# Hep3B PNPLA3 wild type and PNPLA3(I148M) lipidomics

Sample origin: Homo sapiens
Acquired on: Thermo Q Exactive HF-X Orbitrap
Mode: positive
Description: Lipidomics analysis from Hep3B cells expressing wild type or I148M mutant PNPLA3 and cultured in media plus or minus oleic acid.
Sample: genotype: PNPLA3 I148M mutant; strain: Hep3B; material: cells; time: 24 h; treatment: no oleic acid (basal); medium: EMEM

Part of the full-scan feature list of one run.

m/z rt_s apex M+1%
798.564 497 3.8e6 52
886.559 498 9.7e5 54
722.533 498 6.4e5 48
824.579 499 1.5e6 50
852.553 503 1.4e6 54
774.563 503 7.1e5 52
676.491 504 4.1e6 41
772.549 504 9.3e5 46
776.577 505 1.2e6 45
874.543 505 1.1e6 47
719.570 505 9.7e5 40
597.487 505 8.8e5 44
800.577 506 1.1e6 40
664.491 508 1.2e6 41
687.543 509 1.1e6 39
774.504 511 1.0e6 54
522.392 512 8.5e5 35
850.251 514 1.7e6 71
547.471 516 5.8e5 35
717.554 518 3.4e6 41
429.372 518 2.2e6 -
679.575 518 1.4e6 41
469.365 518 1.3e6 39
430.379 518 1.3e6 40
448.390 518 8.3e5 31
710.475 518 2.7e6 46
271.151 518 7.9e5 -
828.553 523 2.5e6 52
659.600 525 7.6e5 -
812.543 527 4.6e6 55
566.454 527 3.0e6 33
313.273 527 2.6e6 16
795.516 527 1.2e6 57
817.498 527 7.5e5 42
520.433 528 7.2e5 37
1169.715 528 6.8e5 74
498.451 528 8.8e5 34
657.592 529 5.5e6 50
758.472 529 1.3e6 53
595.472 529 1.3e6 45
822.568 529 8.0e5 -
1022.662 529 7.9e5 54
874.543 530 2.8e6 46
597.487 530 2.6e6 47
639.582 530 1.4e6 48
857.516 530 1.0e6 55
674.619 532 8.1e5 -
823.574 532 6.0e5 -
854.569 533 2.5e6 59
637.624 533 1.2e6 49
865.495 533 6.8e5 46
802.527 533 6.0e5 -
721.501 534 6.4e5 26
859.481 534 6.3e5 -
738.530 536 9.4e5 58
712.527 536 5.8e5 -
702.506 537 7.0e6 43
821.532 537 6.4e6 48
900.559 537 3.9e6 60
750.564 537 2.9e6 50
803.521 537 1.3e6 -
883.533 537 1.2e6 63
697.525 538 6.7e6 39
843.514 538 3.4e6 49
623.503 538 2.9e6 55
722.533 538 2.3e6 -
878.569 538 2.3e6 50
713.497 538 7.1e5 68
905.515 538 6.3e5 50
782.496 540 2.6e6 45
683.608 545 2.2e6 50
746.661 545 1.5e6 -
639.582 545 9.7e5 -
764.544 546 4.6e6 44
657.592 546 4.3e6 57
747.517 546 1.9e6 42
769.499 546 1.1e6 40
800.519 547 3.6e6 51
311.258 547 3.0e6 23
679.577 547 1.1e6 46
808.512 549 1.0e6 61
888.559 549 9.4e5 63
836.462 549 7.0e5 47
611.503 549 6.5e5 -
768.476 549 1.1e6 -
678.418 549 8.8e5 -
750.505 550 8.1e5 -
716.463 551 2.9e6 41
1153.719 551 1.5e6 71
740.519 551 9.5e5 -
712.015 551 6.5e5 -
390.770 551 6.3e5 -
684.515 551 5.9e5 -
690.506 552 3.3e6 38
673.369 552 1.4e6 -
683.703 552 1.4e6 -
1356.006 552 1.3e6 83
814.558 552 8.4e5 47
674.362 552 6.1e5 -
864.573 553 9.9e5 57
637.624 553 9.4e5 45
762.461 553 6.1e5 -
750.563 554 3.6e6 58
678.615 554 6.9e5 -
709.005 554 6.5e5 70
1379.059 554 5.9e5 102
800.579 555 1.5e6 46
696.158 555 8.1e5 -
707.022 555 7.4e5 -
1413.988 555 5.8e5 78
758.472 556 1.1e6 57
595.472 556 1.0e6 59
772.547 556 8.6e5 -
826.535 557 4.8e6 43
824.579 557 1.8e6 54
822.565 557 8.9e5 -
713.996 557 5.8e5 -
1382.021 558 1.3e6 -
842.508 558 6.0e5 -
387.289 558 6.2e5 -
659.512 559 8.8e5 -
788.519 559 8.1e5 53
1440.005 559 5.8e5 97
634.479 560 2.8e6 32
1383.023 560 1.4e6 45
794.492 560 1.4e6 45
1430.017 560 6.6e5 -
710.528 560 5.9e5 -
710.016 561 2.3e6 -
1010.661 561 1.1e6 -
1508.062 561 6.0e5 85
748.553 562 3.0e6 44
1408.037 562 2.7e6 85
743.480 562 1.8e6 44
700.080 562 1.0e6 -
711.033 562 1.0e6 -
636.458 562 8.0e5 -
704.855 562 6.7e5 -
841.577 562 6.5e5 -
699.090 563 2.4e6 -
788.475 563 7.7e5 -
715.510 563 7.3e5 72
727.006 564 9.4e5 -
862.477 564 8.4e5 -
742.477 565 3.8e6 -
704.594 565 3.6e6 41
704.616 565 1.2e6 -
883.532 566 3.1e6 54
784.487 566 2.8e6 56
1466.021 566 2.5e6 102
717.525 566 1.8e6 -
905.515 566 1.1e6 70
621.486 567 2.9e6 46
874.557 567 1.8e6 35
704.190 567 8.4e5 -
814.532 567 7.8e5 47
1588.050 567 6.1e5 -
790.557 567 2.2e6 -
724.491 567 1.2e6 54
1493.039 567 8.0e5 -
773.531 567 7.4e5 -
1516.033 567 7.0e5 82
704.174 567 6.6e5 56
880.585 568 2.6e6 76
812.523 568 9.8e5 80
816.573 568 8.1e5 70
680.546 568 6.1e5 -
521.456 569 8.5e5 -
926.574 570 7.6e6 56
662.475 570 7.3e6 41
776.519 570 6.2e6 49
649.518 570 4.8e6 51
1458.052 570 1.2e6 74
931.527 570 9.0e5 -
698.556 570 8.5e5 36
792.490 570 8.1e5 -
1492.034 570 7.7e5 -
720.536 570 6.3e5 -
704.867 570 5.8e5 -
1434.051 571 2.4e6 79
909.546 571 2.1e6 61
1460.066 572 1.7e6 87
888.496 572 6.8e5 -
1482.045 573 5.9e5 -
729.020 573 5.8e5 -
731.464 574 1.2e6 -
1485.070 574 9.7e5 -
725.792 574 8.8e5 -
736.340 575 2.0e6 -
724.801 575 2.0e6 -
774.572 575 1.9e6 -
820.508 575 1.0e6 53
737.357 575 8.5e5 -
730.904 575 6.7e5 -
750.506 575 5.9e6 53
608.464 575 4.3e6 35
677.559 575 3.8e6 43
1539.043 575 6.8e5 77
549.487 576 2.5e6 29
623.502 576 2.5e6 -
830.498 576 1.5e6 66
740.012 576 8.3e5 -
566.418 577 5.4e6 31
1484.065 577 1.4e6 -
752.578 577 7.6e5 -
730.597 578 2.1e6 47
337.273 578 1.5e6 -
571.472 578 1.2e6 49
775.577 578 1.1e6 -
1442.019 578 8.4e5 71
730.395 578 8.3e5 -
1538.038 578 6.4e5 -
818.507 579 1.5e6 -
857.513 579 1.2e6 -
730.417 579 8.5e5 -
1512.090 579 5.9e5 -
852.558 580 5.7e6 49
576.506 580 2.5e6 -
1510.083 580 1.4e6 -
791.561 580 1.2e6 -
710.474 580 9.4e5 -
784.566 580 8.6e5 -
1565.062 580 6.4e5 84
833.576 580 6.3e5 -
547.471 581 2.4e6 53
730.477 581 2.3e6 -
734.549 581 1.4e6 -
1418.019 581 9.1e5 94
645.497 581 5.9e5 -
768.493 582 3.1e6 54
760.582 582 1.1e6 -
819.512 582 7.7e5 -
786.963 582 6.4e5 -
575.503 583 5.8e6 -
742.537 583 3.1e6 57
1511.086 583 1.4e6 -
924.270 583 1.0e6 76
736.546 583 9.8e5 -
856.510 583 9.5e5 -
1462.074 583 8.9e5 -
778.028 583 8.3e5 -
730.888 583 6.5e5 -
766.595 583 1.1e6 -
577.510 583 7.3e5 -
747.565 583 6.2e5 -
708.554 584 9.6e5 -
784.514 584 8.2e5 -
730.176 584 6.7e5 -
897.483 584 6.2e5 -
711.540 586 5.3e6 37
881.514 586 3.8e6 56
1040.673 586 1.9e6 59
1249.737 586 1.7e6 74
798.563 586 1.7e6 44
721.586 586 1.3e6 -
214.357 586 1.3e6 -
1589.066 586 1.2e6 93
1735.084 586 9.8e5 125
369.351 586 7.7e5 -
580.470 586 7.3e5 -
788.522 587 3.5e6 55
1244.783 587 2.2e6 67
1597.031 587 2.1e6 88
1468.040 587 1.6e6 113
523.472 587 1.4e6 -
597.487 588 5.8e6 46
1227.756 588 5.0e6 68
760.486 588 2.1e6 47
767.599 588 8.6e5 -
1443.026 588 6.7e5 -
1761.099 589 1.6e6 88
325.273 589 1.2e6 -
387.289 589 9.3e5 37
1476.006 589 8.9e5 88
1518.050 589 7.3e5 114
750.563 590 3.5e6 49
1623.049 590 3.1e6 85
840.573 590 2.0e6 -
1619.034 590 6.9e5 142
571.461 591 7.6e5 -
1770.090 591 7.5e5 -
823.548 591 6.4e5 -
826.594 592 1.3e6 41
1615.081 592 1.3e6 94
838.557 592 7.4e5 -
1665.095 592 6.0e5 -
907.530 592 6.2e6 52
1787.119 592 2.2e6 143
923.497 592 1.4e6 39
841.578 592 1.2e6 -
816.573 592 6.9e5 67
850.596 592 6.4e5 -
452.394 592 6.1e5 -
809.681 592 5.8e5 -
1771.093 593 9.8e5 44
1641.095 593 7.9e5 75
762.674 594 8.2e5 -
929.511 594 8.0e5 54
764.521 595 7.9e6 46
800.590 595 1.0e6 64
911.565 595 7.6e5 -
795.512 595 7.0e5 -
795.561 595 6.2e5 -
878.621 595 6.2e5 -
651.534 596 1.7e6 60
762.562 596 6.5e5 -
928.591 597 2.9e6 51
723.537 597 1.2e6 -
756.488 598 1.4e6 45
721.502 598 1.1e6 -
743.482 598 7.6e5 -
814.537 599 1.2e6 58
806.496 599 1.1e6 61
794.508 599 1.1e6 -
722.533 600 2.7e6 -
720.496 600 6.6e5 -
719.570 600 3.9e6 44
861.547 600 1.0e6 -
742.477 600 6.8e5 -
764.546 602 1.7e6 47
878.574 603 3.0e6 53
573.488 603 1.8e6 46
722.569 603 1.4e6 -
737.501 603 7.2e5 -
708.536 603 6.9e5 -
750.507 604 7.6e6 44
601.518 604 2.8e6 42
1472.068 604 1.4e6 -
686.557 604 1.2e6 -
1495.055 604 1.0e6 -
747.518 604 8.9e5 -
832.510 604 8.2e5 68
862.550 604 7.4e5 -
695.531 605 1.7e6 -
825.593 605 1.4e6 -
818.508 606 4.5e6 52
715.573 606 2.4e6 52
780.374 606 1.3e6 -
703.539 606 6.4e5 -
780.444 607 2.8e6 47
791.542 607 1.9e6 71
803.038 607 1.7e6 -
870.522 607 1.2e6 -
1473.071 607 1.0e6 56
786.559 607 9.2e5 -
882.599 608 3.5e6 53
1536.101 608 2.5e6 73
824.592 608 2.5e6 -
1510.083 608 2.0e6 98
780.148 608 1.4e6 -
409.754 608 1.3e6 -
1532.062 608 9.9e5 -
1484.068 608 9.1e5 103
1590.075 608 8.8e5 91
1541.057 608 8.0e5 -
774.214 609 4.8e6 -
786.970 609 4.5e6 -
836.544 609 4.1e6 53
781.624 609 2.7e6 -
775.205 609 2.5e6 -
1582.081 609 1.7e6 98
1006.668 609 1.4e6 88
1181.816 609 1.0e6 74
864.508 609 8.5e5 -
822.524 609 7.9e5 -
788.999 609 7.3e5 -
757.516 609 7.1e5 -
776.198 609 7.0e5 -
1559.086 609 6.6e5 -
1498.087 609 3.0e6 84
787.985 609 2.1e6 -
1046.657 609 1.7e6 79
780.940 609 1.1e6 -
785.563 609 9.1e5 -
1193.312 609 8.9e5 -
724.201 609 8.3e5 -
800.030 609 8.0e5 -
723.571 609 6.5e5 -
1041.702 610 3.5e6 62
520.508 610 1.6e6 46
814.322 610 6.6e5 -
1586.116 611 3.6e6 103
1500.091 612 1.3e6 -
780.711 612 1.2e6 -
842.587 612 7.4e5 -
781.155 612 7.4e5 -
1556.078 612 6.8e5 113
721.548 613 3.2e6 -
1524.100 613 1.3e6 93
227.070 613 9.3e5 -
850.604 613 9.1e5 -
613.519 613 6.6e5 -
723.514 613 6.2e5 -
844.526 614 1.8e6 65
214.354 614 1.8e6 -
852.558 614 1.4e6 57
1612.130 614 8.8e5 95
201.643 614 6.8e5 -
302.792 615 7.3e5 -
201.639 615 6.7e5 -
